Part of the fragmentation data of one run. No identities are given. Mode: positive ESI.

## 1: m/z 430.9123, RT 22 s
62.980,0.078
80.949,0.206
85.028,0.186
90.976,1.000
118.027,0.349
163.008,0.361
180.946,0.228

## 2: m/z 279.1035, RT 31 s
55.934,0.645
59.007,0.351
59.929,0.954
71.956,0.891
72.936,0.632
74.951,0.467
81.988,0.427
87.004,1.000
106.045,0.530
155.898,0.679

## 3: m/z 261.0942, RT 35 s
53.036,0.224
56.963,1.000
70.063,0.251
70.959,0.178
82.979,0.252
89.037,0.163
91.066,0.310
98.998,0.328
117.055,0.181
155.902,0.385

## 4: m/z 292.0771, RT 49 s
51.022,0.271
56.963,1.000
68.989,0.273
77.037,0.357
80.942,0.251
82.978,0.334
84.042,0.199
121.050,0.290
144.078,0.321
145.089,0.224

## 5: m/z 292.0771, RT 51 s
52.026,0.355
54.031,1.000
65.036,0.488
68.047,0.516
77.037,0.507
79.018,0.489
92.044,0.865
104.047,0.604
116.063,0.231
163.044,0.307

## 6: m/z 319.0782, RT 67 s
56.043,0.745
58.989,1.000
91.042,0.553
94.052,0.556
103.043,0.603
115.041,0.406
131.064,0.383
140.013,0.328
147.080,0.499
160.050,0.365

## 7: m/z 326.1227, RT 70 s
57.027,0.348
65.031,0.654
67.010,1.000
77.029,0.468
78.024,0.241
80.039,0.412
92.039,0.534
94.051,0.201
108.032,0.190
117.043,0.174

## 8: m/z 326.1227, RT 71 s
65.031,0.390
67.010,1.000
68.006,0.249
77.031,0.233
78.024,0.292
92.039,0.711
93.040,0.240
94.054,0.278
117.043,0.272
136.022,0.275

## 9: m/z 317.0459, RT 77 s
53.004,0.161
53.024,0.715
55.003,0.793
65.021,0.276
81.011,0.631
90.994,0.100
106.982,0.279
107.000,1.000
108.002,0.108
134.986,0.128

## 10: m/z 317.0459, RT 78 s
53.004,0.448
53.023,0.468
55.003,0.706
65.021,0.419
66.024,0.116
79.014,0.111
81.011,0.755
90.992,0.198
107.001,1.000
134.991,0.098

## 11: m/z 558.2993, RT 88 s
57.034,1.000
98.059,0.612
103.056,0.611
107.051,0.731
147.042,0.761
183.980,0.570
205.044,0.624
280.066,0.575
286.102,0.574
371.134,0.763

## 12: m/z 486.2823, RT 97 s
55.008,0.440
77.029,0.685
107.035,1.000
143.053,0.630
168.058,0.492
172.061,0.102
180.059,0.082
337.090,0.299
344.179,0.084

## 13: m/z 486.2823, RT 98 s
95.072,0.610
104.034,0.222
105.059,0.176
107.036,1.000
143.050,0.397
153.055,0.242
159.094,0.176
167.063,0.203
197.107,0.214
218.100,0.260

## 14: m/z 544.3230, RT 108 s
105.066,0.660
117.071,0.797
125.043,0.589
145.102,0.449
160.120,0.493
162.961,0.578
175.091,1.000
208.092,0.610
217.066,0.456
341.083,0.572

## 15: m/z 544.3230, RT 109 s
105.069,0.575
119.065,1.000
131.076,0.560
178.063,0.701
189.080,0.750
223.053,0.742
258.103,0.539
274.043,0.915
276.110,0.577
469.216,0.733

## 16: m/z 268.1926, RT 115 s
65.037,0.510
77.039,0.711
80.049,0.608
107.061,0.407
115.053,0.331
118.064,1.000
128.058,0.311
167.073,0.578
168.079,0.742
169.082,0.303

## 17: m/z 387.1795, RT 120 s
77.029,0.531
79.045,0.385
91.044,0.068
93.056,0.043
103.042,0.177
105.057,1.000
106.059,0.045

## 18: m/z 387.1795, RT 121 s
51.016,0.057
69.025,0.044
77.029,0.416
79.045,0.314
80.047,0.045
91.043,0.103
93.060,0.054
103.042,0.155
105.058,1.000
106.061,0.062

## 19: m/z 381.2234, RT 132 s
55.030,1.000
57.047,0.134
59.025,0.134
67.027,0.288
79.021,0.240
83.015,0.128
83.052,0.291
93.028,0.130
95.045,0.170
108.979,0.150

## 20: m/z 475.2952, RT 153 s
57.080,1.000
58.083,0.130
77.052,0.314
91.069,0.218
95.066,0.060
152.089,0.149
153.096,0.103
215.065,0.060
233.072,0.081
251.089,0.170

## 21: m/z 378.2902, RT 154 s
55.063,0.170
92.064,0.178
93.072,0.232
107.078,0.178
119.079,0.181
166.091,0.138
167.101,1.000
168.108,0.396
184.129,0.517
195.123,0.148

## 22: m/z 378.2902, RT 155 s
55.063,0.365
93.072,0.394
107.078,0.526
108.079,0.159
119.081,0.183
167.100,1.000
168.108,0.739
169.112,0.241
183.120,0.352
184.129,0.985

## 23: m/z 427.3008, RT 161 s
55.032,0.775
57.010,0.536
71.021,1.000
85.065,0.403
99.037,0.252
104.004,0.678
119.034,0.367
151.002,0.385
191.984,0.471
243.011,0.314

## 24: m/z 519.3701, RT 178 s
57.070,1.000
77.038,0.065
91.053,0.122
105.069,0.042
147.114,0.112
156.020,0.317
174.028,0.111
233.031,0.052
250.060,0.856
251.064,0.052

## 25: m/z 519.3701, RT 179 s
57.070,1.000
77.039,0.085
91.053,0.063
132.093,0.073
147.118,0.047
156.018,0.304
174.030,0.084
250.060,0.594
251.064,0.081

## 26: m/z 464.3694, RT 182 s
51.941,1.000
58.026,0.473
70.037,0.781
77.037,0.485
97.027,0.614
105.987,0.529
107.057,0.576
210.125,0.564
380.161,0.535
420.354,0.762

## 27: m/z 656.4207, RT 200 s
57.069,1.000
77.037,0.049
147.116,0.086
293.069,0.491
294.075,0.110
311.080,0.070
349.134,0.083
387.111,0.602
388.114,0.253
443.179,0.099

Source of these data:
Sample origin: Antarctic bacteria
Instrument: Agilent QTOF
Study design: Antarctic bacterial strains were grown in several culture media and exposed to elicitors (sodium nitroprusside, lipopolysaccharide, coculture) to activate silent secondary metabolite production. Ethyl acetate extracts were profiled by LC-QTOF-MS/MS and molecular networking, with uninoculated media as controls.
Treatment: lipopolysaccharide (LPS)
Medium: CGA
Title: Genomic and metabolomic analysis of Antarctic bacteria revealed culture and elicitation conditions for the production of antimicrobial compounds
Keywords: Metabolome, Antarctic, Bacteria
